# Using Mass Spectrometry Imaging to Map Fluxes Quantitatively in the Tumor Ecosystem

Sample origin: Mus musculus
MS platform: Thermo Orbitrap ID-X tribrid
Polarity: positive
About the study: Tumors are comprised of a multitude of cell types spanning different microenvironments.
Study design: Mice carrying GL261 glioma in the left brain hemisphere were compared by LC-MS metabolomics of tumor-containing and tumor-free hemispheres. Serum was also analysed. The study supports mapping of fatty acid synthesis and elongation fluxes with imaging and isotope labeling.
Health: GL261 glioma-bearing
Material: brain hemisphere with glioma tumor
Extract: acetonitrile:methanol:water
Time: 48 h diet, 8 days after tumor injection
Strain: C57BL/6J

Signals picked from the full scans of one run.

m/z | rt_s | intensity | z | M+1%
518.974 | 531 | 7.7e3 | - | -
527.034 | 531 | 6.6e3 | - | -
344.013 | 531 | 6.5e3 | - | -
342.006 | 531 | 5.0e3 | - | -
347.023 | 531 | 4.9e3 | - | -
692.931 | 531 | 4.4e3 | - | -
162.009 | 531 | 3.5e3 | - | -
144.980 | 533 | 2.2e4 | - | -
190.067 | 533 | 3.5e3 | - | -
260.197 | 535 | 2.1e4 | - | -
220.935 | 535 | 1.3e4 | - | -
262.204 | 535 | 7.1e3 | - | -
236.950 | 535 | 4.5e3 | - | -
438.855 | 535 | 3.6e3 | - | -
90.091 | 537 | 1.2e4 | - | -
473.111 | 537 | 9.5e3 | - | -
205.155 | 537 | 8.9e3 | - | -
87.044 | 537 | 8.7e3 | - | -
645.062 | 537 | 5.0e3 | - | -
113.071 | 537 | 4.0e3 | - | -
98.060 | 537 | 3.7e3 | - | -
464.081 | 539 | 4.7e4 | - | -
465.085 | 539 | 4.0e4 | - | -
466.088 | 539 | 3.6e4 | - | -
469.098 | 539 | 3.4e4 | - | -
266.966 | 539 | 3.3e4 | - | -
470.102 | 539 | 2.6e4 | - | -
468.095 | 539 | 2.5e4 | - | -
471.105 | 539 | 2.5e4 | - | -
467.092 | 539 | 2.4e4 | - | -
472.108 | 539 | 1.7e4 | - | -
105.104 | 539 | 1.4e4 | - | -
267.970 | 539 | 1.1e4 | - | -
86.060 | 539 | 7.5e3 | - | -
86.096 | 539 | 6.4e3 | - | -
139.123 | 539 | 5.6e3 | - | -
444.937 | 539 | 4.9e3 | - | -
110.060 | 539 | 3.6e3 | - | -
269.977 | 541 | 2.1e4 | - | -
442.931 | 541 | 1.9e4 | - | -
